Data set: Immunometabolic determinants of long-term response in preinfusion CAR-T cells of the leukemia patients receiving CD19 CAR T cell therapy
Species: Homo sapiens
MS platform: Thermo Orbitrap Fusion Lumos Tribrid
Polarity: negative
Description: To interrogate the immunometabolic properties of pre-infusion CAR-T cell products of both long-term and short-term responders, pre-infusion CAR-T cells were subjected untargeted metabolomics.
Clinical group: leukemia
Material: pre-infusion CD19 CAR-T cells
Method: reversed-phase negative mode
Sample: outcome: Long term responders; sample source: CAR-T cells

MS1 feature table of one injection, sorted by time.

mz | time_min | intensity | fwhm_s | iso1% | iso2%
299.027 | 6.48 | 5.2e4 | 3 | - | -
228.161 | 6.49 | 2.4e5 | 3 | 14 | -
122.036 | 6.49 | 9.3e4 | 3 | - | -
202.057 | 6.51 | 1.1e5 | 6 | - | -
202.045 | 6.51 | 4.9e4 | 13 | - | -
192.990 | 6.55 | 2.6e5 | 39 | - | -
122.036 | 6.57 | 8.0e4 | 12 | - | -
202.049 | 6.57 | 5.7e4 | 13 | - | -
106.041 | 6.58 | 2.0e5 | 42 | - | -
202.058 | 6.58 | 1.1e5 | 3 | - | -
148.052 | 6.58 | 6.2e4 | 39 | - | -
130.041 | 6.58 | 4.6e4 | 39 | - | -
202.473 | 6.60 | 7.6e4 | 8 | - | -
202.099 | 6.63 | 1.2e5 | 3 | - | -
223.020 | 6.63 | 6.4e4 | 85 | - | -
202.102 | 6.68 | 8.8e4 | 11 | - | -
164.997 | 6.68 | 8.3e4 | 90 | - | -
201.683 | 6.72 | 8.6e4 | 11 | - | -
173.119 | 6.72 | 7.0e4 | 3 | - | -
237.111 | 6.73 | 4.5e4 | 3 | - | -
202.476 | 6.74 | 8.2e4 | 6 | - | -
152.036 | 6.75 | 2.5e5 | 5 | - | -
231.006 | 6.75 | 1.7e5 | 13 | - | -
211.098 | 6.75 | 5.3e4 | 7 | - | -
236.096 | 6.76 | 9.0e4 | 3 | - | -
129.020 | 6.76 | 8.4e4 | 139 | - | -
167.108 | 6.76 | 5.7e4 | 4 | - | -
183.005 | 6.78 | 5.4e4 | 7 | - | -
159.103 | 6.79 | 7.6e4 | 4 | - | -
208.984 | 6.80 | 1.7e5 | 14 | - | -
417.214 | 6.80 | 5.3e4 | 3 | - | -
176.998 | 6.81 | 1.7e5 | 15 | - | -
201.686 | 6.81 | 1.0e5 | 10 | - | -
216.993 | 6.83 | 6.6e4 | 10 | - | -
294.066 | 6.83 | 4.9e4 | 4 | - | -
202.473 | 6.84 | 9.2e4 | 12 | - | -
213.015 | 6.85 | 1.1e5 | 5 | - | -
132.991 | 6.85 | 6.1e4 | 18 | - | -
202.038 | 6.85 | 5.1e4 | 3 | - | -
273.171 | 6.85 | 4.8e4 | 3 | - | -
152.997 | 6.88 | 2.3e5 | 11 | - | -
202.109 | 6.88 | 4.5e4 | 18 | - | -
224.979 | 6.92 | 5.3e4 | 9 | - | -
394.891 | 6.93 | 4.7e4 | 39 | - | -
121.045 | 6.94 | 1.4e5 | 241 | - | -
201.683 | 6.94 | 1.1e5 | 7 | - | -
201.999 | 6.94 | 6.7e4 | 19 | - | -
514.285 | 6.96 | 8.6e4 | 3 | 31 | -
205.009 | 6.97 | 1.3e5 | 40 | - | -
202.046 | 6.98 | 9.6e4 | 15 | - | -
309.102 | 6.99 | 7.0e4 | 3 | - | -
173.119 | 6.99 | 6.7e4 | 8 | - | -
202.049 | 7.00 | 7.3e4 | 6 | - | -
241.011 | 7.01 | 1.5e5 | 82 | - | -
431.229 | 7.02 | 1.0e5 | 3 | - | -
202.112 | 7.02 | 5.8e4 | 4 | - | -
195.008 | 7.02 | 4.5e4 | 28 | - | -
209.003 | 7.05 | 1.4e5 | 60 | - | -
145.008 | 7.05 | 7.6e4 | 6 | - | -
276.992 | 7.06 | 2.4e5 | 41 | - | -
202.055 | 7.06 | 2.0e5 | 3 | - | -
201.682 | 7.06 | 1.1e5 | 6 | - | -
202.474 | 7.09 | 1.5e5 | 12 | - | -
168.990 | 7.09 | 4.9e4 | 4 | - | -
174.999 | 7.10 | 1.2e5 | 5 | - | -
179.072 | 7.11 | 8.5e4 | 5 | - | -
185.003 | 7.11 | 8.3e4 | 87 | - | -
251.127 | 7.11 | 4.7e4 | 2 | - | -
255.070 | 7.14 | 4.4e4 | 3 | - | -
202.034 | 7.17 | 5.0e4 | 2 | - | -
201.686 | 7.18 | 2.0e5 | 8 | - | -
197.022 | 7.19 | 1.3e5 | 4 | - | -
198.984 | 7.19 | 7.7e4 | 18 | - | -
274.977 | 7.19 | 4.3e4 | 3 | - | -
238.995 | 7.20 | 2.7e5 | 11 | - | -
260.997 | 7.20 | 1.9e5 | 47 | - | -
202.049 | 7.20 | 1.3e5 | 8 | - | -
287.223 | 7.20 | 8.0e4 | 10 | - | -
166.051 | 7.23 | 2.5e5 | 7 | - | -
256.192 | 7.23 | 7.2e4 | 3 | - | -
194.989 | 7.24 | 1.3e5 | 45 | - | -
130.993 | 7.24 | 1.1e5 | 9 | - | -
241.047 | 7.25 | 6.5e4 | 3 | - | -
325.145 | 7.25 | 1.3e5 | 3 | - | -
255.007 | 7.26 | 1.9e5 | 49 | - | -
255.026 | 7.26 | 8.2e4 | 48 | - | -
187.134 | 7.26 | 8.0e4 | 7 | - | -
299.187 | 7.26 | 4.5e4 | 6 | - | -
213.150 | 7.26 | 4.3e4 | 4 | - | -
187.019 | 7.26 | 4.3e4 | 77 | - | -
223.000 | 7.27 | 2.7e5 | 40 | - | -
224.996 | 7.27 | 2.1e5 | 35 | - | -
250.995 | 7.27 | 1.6e5 | 73 | - | -
212.998 | 7.27 | 1.4e5 | 37 | - | -
202.992 | 7.27 | 1.3e5 | 24 | - | -
169.009 | 7.27 | 7.8e4 | 24 | - | -
158.979 | 7.27 | 6.5e4 | 77 | - | -
301.049 | 7.27 | 5.5e4 | 26 | - | -
180.993 | 7.27 | 4.7e4 | 11 | - | -
215.014 | 7.27 | 4.4e4 | 51 | - | -
